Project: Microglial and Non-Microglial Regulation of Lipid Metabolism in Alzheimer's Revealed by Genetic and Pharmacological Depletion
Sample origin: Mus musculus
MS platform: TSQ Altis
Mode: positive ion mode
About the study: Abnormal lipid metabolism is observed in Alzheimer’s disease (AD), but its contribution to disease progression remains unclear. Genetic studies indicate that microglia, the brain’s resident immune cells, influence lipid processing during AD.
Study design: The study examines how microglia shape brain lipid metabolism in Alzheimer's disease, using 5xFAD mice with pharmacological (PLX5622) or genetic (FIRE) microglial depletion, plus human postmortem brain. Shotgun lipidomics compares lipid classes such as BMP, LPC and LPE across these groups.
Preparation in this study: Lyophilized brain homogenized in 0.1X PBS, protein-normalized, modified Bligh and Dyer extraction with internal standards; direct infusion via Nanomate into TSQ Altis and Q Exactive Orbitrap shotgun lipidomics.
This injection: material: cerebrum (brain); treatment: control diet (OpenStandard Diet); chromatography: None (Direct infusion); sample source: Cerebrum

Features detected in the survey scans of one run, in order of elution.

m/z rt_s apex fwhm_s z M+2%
996.6 44 2.1e5 19 - -
956.6 44 2.0e5 15 - -
955.2 44 2.0e5 8 - -
996.0 44 1.9e5 4 - -
611.8 44 1.7e5 5 - -
677.7 44 1.4e5 16 - -
959.4 45 2.3e5 10 1 -
618.8 45 1.9e5 12 - -
979.0 45 1.8e5 12 - -
660.7 45 1.7e5 5 - -
606.7 45 1.6e5 15 - -
626.7 45 1.5e5 26 - -
912.9 46 2.5e5 14 - -
645.8 46 2.2e5 6 - -
931.5 46 2.1e5 76 - -
866.0 46 2.0e5 16 - -
863.1 46 1.8e5 7 - -
642.7 46 1.7e5 42 - -
644.1 46 1.4e5 6 - -
863.8 46 1.3e5 6 - -
962.8 47 2.5e5 16 - -
921.7 47 2.2e5 34 - -
637.0 47 2.0e5 7 - -
750.7 47 8.5e5 8 - -
981.8 47 2.2e5 67 - -
888.9 47 1.8e5 6 - -
662.9 47 1.7e5 8 - -
689.1 48 3.3e5 17 - -
677.0 48 2.4e5 16 - -
943.0 48 2.2e5 6 - -
933.4 48 2.1e5 14 - -
704.8 49 3.0e5 5 - -
953.1 49 2.4e5 12 - -
633.0 49 2.3e5 8 - -
875.5 49 2.2e5 34 - -
637.9 49 1.9e5 8 - -
982.3 49 1.9e5 12 - -
608.9 49 1.8e5 4 - -
659.8 49 1.8e5 13 - -
984.5 49 1.6e5 17 - -
876.6 50 2.8e5 22 - -
879.5 50 2.4e5 30 - -
657.6 50 2.4e5 17 - -
998.9 50 2.3e5 17 - -
867.6 51 2.7e5 33 - -
928.1 51 2.4e5 20 - -
924.2 51 1.9e5 8 - -
869.4 51 3.0e5 27 - -
912.3 51 2.4e5 23 - -
965.8 51 2.4e5 59 - -
927.2 51 2.2e5 22 - -
980.3 51 2.0e5 44 - -
939.9 51 1.9e5 13 - -
872.7 52 3.3e5 30 - -
995.7 52 2.4e5 14 - -
988.6 52 2.2e5 34 1 -
984.1 52 2.2e5 6 - -
620.9 52 1.7e5 10 - -
873.3 53 2.6e5 5 - -
640.9 53 1.4e5 14 - -
884.7 54 3.3e5 36 - -
879.8 54 2.3e5 13 - -
909.1 54 1.9e5 25 - -
951.9 54 1.9e5 33 - -
923.0 54 1.7e5 10 - -
643.6 54 1.5e5 7 - -
706.0 54 1.4e5 6 - -
915.3 55 2.6e5 6 - -
932.1 55 2.4e5 14 - -
948.8 55 2.3e5 42 1 -
995.3 55 2.3e5 8 - -
606.4 55 1.7e5 39 - -
744.5 55 4.3e5 18 - -
691.4 55 3.5e5 21 - -
954.1 55 2.3e5 2 - -
982.8 55 2.3e5 9 - -
870.9 55 2.1e5 7 - -
662.4 55 2.1e5 30 - -
635.4 55 2.0e5 33 - -
619.5 55 1.9e5 12 - -
688.6 56 3.4e5 9 - -
615.4 56 2.8e5 58 - -
613.7 56 2.0e5 14 - -
956.2 56 1.8e5 3 - -
664.4 56 1.8e5 31 - -
609.8 56 1.7e5 15 - -
636.0 56 1.1e5 16 - -
892.1 57 2.4e5 26 - -
906.6 57 2.4e5 15 1 -
990.8 57 2.3e5 30 - -
905.2 57 2.3e5 35 - -
893.2 57 2.3e5 10 - -
973.7 57 2.2e5 36 - -
923.9 57 2.2e5 12 - -
918.4 57 2.1e5 42 - -
889.9 57 1.9e5 6 - -
745.4 58 4.6e5 6 - -
968.8 58 2.4e5 18 - -
888.5 58 2.4e5 29 - -
975.7 58 2.3e5 12 - -
